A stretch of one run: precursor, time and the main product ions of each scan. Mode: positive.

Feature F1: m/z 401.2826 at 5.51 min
91.0525 (5.1)
99.9814 (5.3)
115.0824 (9.1)
124.0707 (5.1)
143.0817 (4.0)
163.0760 (4.8)
190.9597 (5.7)
239.1774 (3.8)
257.0184 (4.6)
270.1551 (3.6)
281.2220 (5.1)
282.9550 (4.2)
287.9456 (4.0)
293.0472 (4.4)
320.0139 (7.6)
333.9202 (4.4)
338.1074 (3.6)
342.9817 (6.3)
343.0409 (4.2)
347.0792 (4.0)
347.3003 (5.1)
348.2812 (6.7)
365.0497 (5.9)
368.0288 (5.9)
370.0175 (5.5)
377.9963 (3.8)
380.0173 (5.3)
382.0081 (7.2)
383.3254 (23.8)
384.2505 (3.6)
384.2748 (4.4)
385.3368 (4.0)
395.9756 (4.6)
399.1660 (4.0)
399.3054 (10.7)
401.2866 (100.0)

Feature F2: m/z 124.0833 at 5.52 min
84.0418 (3.2)
102.9583 (4.5)
116.9792 (5.9)
124.0864 (100.0)

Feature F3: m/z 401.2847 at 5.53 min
115.9626 (5.1)
137.0194 (5.7)
139.1105 (5.3)
179.0128 (3.2)
199.1445 (6.9)
214.9765 (5.9)
223.0667 (4.5)
231.0061 (3.9)
239.2398 (4.5)
245.9360 (4.3)
251.1278 (4.3)
259.1035 (5.9)
261.2026 (5.1)
269.2271 (3.2)
282.1620 (3.4)
283.0449 (4.9)
286.9294 (4.3)
300.1658 (4.9)
322.1920 (3.2)
327.1694 (3.4)
328.8333 (7.7)
329.2062 (5.3)
339.1455 (4.9)
340.9810 (5.3)
343.1683 (3.2)
354.8866 (4.9)
363.1337 (3.6)
368.4460 (6.3)
383.3359 (5.3)
386.3217 (3.6)
390.0779 (4.9)
391.0108 (3.9)
399.0792 (7.1)
399.1948 (5.3)
399.3052 (27.6)
401.2827 (100.0)

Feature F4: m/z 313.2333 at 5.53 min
95.0496 (5.2)
105.0327 (13.6)
107.0859 (5.7)
121.1006 (4.8)
138.0972 (5.2)
142.0715 (5.5)
149.0580 (95.0)
160.9872 (5.9)
168.1116 (4.8)
169.0341 (7.0)
181.0131 (5.5)
187.1118 (4.8)
209.1030 (4.1)
231.0546 (4.5)
244.1184 (5.2)
255.1271 (4.8)
269.7546 (10.2)
293.1782 (7.0)
293.2176 (9.8)
294.2145 (3.6)
311.2515 (4.8)
313.2317 (100.0)

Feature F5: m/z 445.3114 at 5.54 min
99.0410 (5.5)
124.9742 (7.4)
136.0458 (6.7)
139.0751 (6.2)
145.0628 (4.2)
148.0417 (3.7)
165.0926 (4.4)
186.0375 (7.2)
194.0806 (3.9)
266.1076 (4.6)
266.2988 (5.3)
271.1754 (7.4)
285.2344 (6.7)
294.1343 (5.1)
299.8365 (5.5)
308.8174 (4.6)
311.1435 (3.7)
315.0842 (5.3)
348.9793 (4.6)
369.0892 (4.4)
383.3319 (8.1)
384.2137 (5.5)
384.9375 (4.2)
399.2316 (6.5)
406.9213 (6.0)
419.0646 (3.9)
420.9951 (4.2)
422.7231 (5.1)
443.2627 (3.7)
443.3334 (9.9)
443.7046 (6.9)
445.3106 (100.0)

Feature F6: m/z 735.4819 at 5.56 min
87.0439 (7.3)
97.0581 (5.1)
118.0977 (5.4)
126.0266 (8.8)
136.9165 (5.6)
171.9037 (6.2)
209.1118 (7.6)
225.0818 (10.4)
294.9425 (9.0)
321.0939 (9.0)
334.1959 (7.1)
341.1648 (8.8)
348.0665 (7.3)
401.1499 (5.4)
409.8583 (5.6)
417.2605 (5.4)
421.0514 (10.2)
429.1453 (5.4)
465.2279 (6.8)
473.8731 (7.1)
499.4234 (5.6)
502.9485 (5.6)
505.3353 (7.3)
529.0233 (5.6)
550.6448 (6.8)
575.1242 (5.6)
614.9389 (5.4)
624.6643 (5.6)
627.0118 (5.6)
670.7555 (6.5)
675.0295 (5.6)
685.1028 (8.2)
715.3363 (9.0)
732.3342 (5.6)
732.5345 (10.2)
735.4815 (100.0)

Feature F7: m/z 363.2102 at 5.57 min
77.0047 (5.8)
82.9422 (8.7)
111.1172 (5.1)
136.0427 (9.9)
149.0126 (8.0)
159.0296 (9.6)
194.9650 (6.4)
214.0298 (6.7)
223.1193 (6.4)
226.9546 (6.4)
235.9620 (8.3)
259.0742 (11.5)
260.0773 (9.3)
262.1761 (6.7)
265.1400 (6.4)
271.1258 (9.0)
274.0352 (11.9)
282.1018 (6.4)
293.0395 (6.1)
305.9988 (7.0)
315.2015 (10.3)
339.2240 (9.6)
354.2351 (13.5)
356.2157 (9.6)
361.1545 (13.1)
363.2124 (100.0)

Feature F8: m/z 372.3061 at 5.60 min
85.0279 (23.4)
125.0154 (5.8)
133.0999 (5.6)
162.1216 (6.0)
162.9849 (5.3)
166.9953 (9.4)
170.0105 (7.1)
170.1579 (8.2)
173.1244 (7.3)
180.1779 (6.7)
192.9628 (7.1)
204.9732 (4.9)
210.1057 (5.1)
219.0184 (7.6)
240.0932 (8.0)
263.9255 (5.3)
273.2242 (6.7)
280.0292 (4.9)
294.8300 (5.1)
300.1370 (6.5)
305.1392 (5.6)
312.0436 (5.8)
315.2484 (6.2)
316.9862 (5.8)
321.2748 (5.8)
336.2726 (7.3)
347.0315 (5.6)
354.2978 (19.4)
354.3382 (6.2)
355.2759 (6.0)
356.2096 (6.0)
356.3313 (6.0)
370.3044 (8.2)
370.3389 (5.1)
370.7073 (6.9)
372.3081 (100.0)

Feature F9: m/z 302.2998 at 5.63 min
80.9470 (5.4)
81.0691 (3.0)
83.0849 (4.7)
88.0381 (4.2)
93.0679 (4.3)
95.0845 (3.6)
96.0876 (3.0)
97.0621 (3.6)
107.0875 (5.2)
109.1001 (3.0)
113.0013 (6.1)
123.1172 (4.0)
125.1286 (5.7)
143.0369 (4.2)
159.0192 (3.0)
166.1725 (6.2)
170.1847 (4.9)
209.0773 (5.6)
211.2041 (15.8)
240.9036 (3.8)
243.0682 (4.2)
249.2482 (3.5)
252.2685 (21.2)
264.2630 (7.3)
265.2646 (6.4)
279.9876 (5.9)
282.2775 (100.0)
283.2326 (6.1)
283.2803 (15.3)
284.2277 (5.4)
284.2945 (37.7)
285.2945 (3.3)
285.9992 (4.9)
286.2355 (4.5)
300.2874 (30.0)
302.3035 (21.0)

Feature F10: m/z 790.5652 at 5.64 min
117.0937 (100.0)
147.0136 (44.8)
149.0229 (31.0)
158.1296 (34.5)
168.0356 (91.4)
223.1782 (50.0)
273.9508 (44.8)
300.2770 (31.0)
356.6777 (41.4)
364.9790 (51.7)
381.0249 (39.6)
389.0424 (32.8)
411.1682 (55.2)
415.0934 (48.3)
466.2091 (34.5)
472.3521 (55.2)
501.1765 (39.6)
521.1391 (31.0)
521.2890 (62.1)
531.2797 (34.5)
536.1497 (55.2)
536.1884 (34.5)
549.2284 (37.9)
549.4903 (53.4)
557.0109 (32.8)
593.1927 (32.8)
659.0795 (34.5)
659.3260 (39.6)
671.2533 (44.8)
677.9948 (36.2)
699.4911 (39.6)
726.1060 (48.3)
773.5578 (44.8)
774.5533 (43.1)
787.0472 (36.2)
789.0550 (34.5)

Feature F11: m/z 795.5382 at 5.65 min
142.9491 (1.7)
154.9283 (1.9)
179.0091 (2.1)
278.0849 (1.4)
287.1357 (1.5)
298.2095 (1.6)
299.1074 (1.6)
308.8602 (1.4)
314.1494 (2.0)
317.1893 (1.9)
319.9339 (1.9)
321.1657 (1.7)
322.0527 (1.4)
329.3251 (2.8)
332.1754 (1.6)
358.9447 (1.3)
360.9130 (1.6)
384.9885 (1.3)
416.3747 (2.3)
417.1594 (1.7)
526.3073 (1.5)
547.1920 (1.7)
573.8058 (2.1)
604.4126 (1.4)
620.5025 (1.4)
661.2778 (1.7)
679.3893 (1.7)
746.3038 (1.6)
770.0259 (1.3)
782.4150 (1.9)
791.4586 (2.2)
791.5836 (2.8)
792.2502 (1.6)
792.5828 (1.9)
793.3928 (2.3)
795.5356 (100.0)

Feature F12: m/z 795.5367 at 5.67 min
133.0853 (1.0)
144.9497 (1.1)
175.1302 (1.1)
204.9967 (0.9)
242.8656 (0.8)
250.1268 (1.6)
261.9227 (1.1)
291.2127 (0.9)
299.9877 (1.4)
310.9521 (0.9)
339.9294 (1.0)
368.1447 (1.1)
409.3149 (0.8)
415.0935 (1.2)
440.1629 (1.1)
481.2509 (1.1)
484.2468 (0.8)
486.1754 (1.3)
536.3782 (1.0)
633.0208 (0.9)
647.2798 (0.9)
653.0352 (0.9)
654.2896 (0.9)
680.5222 (1.1)
694.9695 (0.9)
709.0320 (0.9)
729.0125 (0.9)
746.1863 (1.0)
747.4086 (0.9)
749.9998 (0.9)
751.9593 (0.9)
756.0096 (0.9)
764.6390 (0.9)
791.5776 (3.8)
792.6069 (1.1)
795.5382 (100.0)

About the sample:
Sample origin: Homo sapiens
Mass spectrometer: impact
This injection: time: day 24; clinical group: healthy; material: feces; extract: ethanol-water (9:1); method: C18 reverse phase, ESI positive, Maxis Impact HD
Data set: Malawi Legume Study
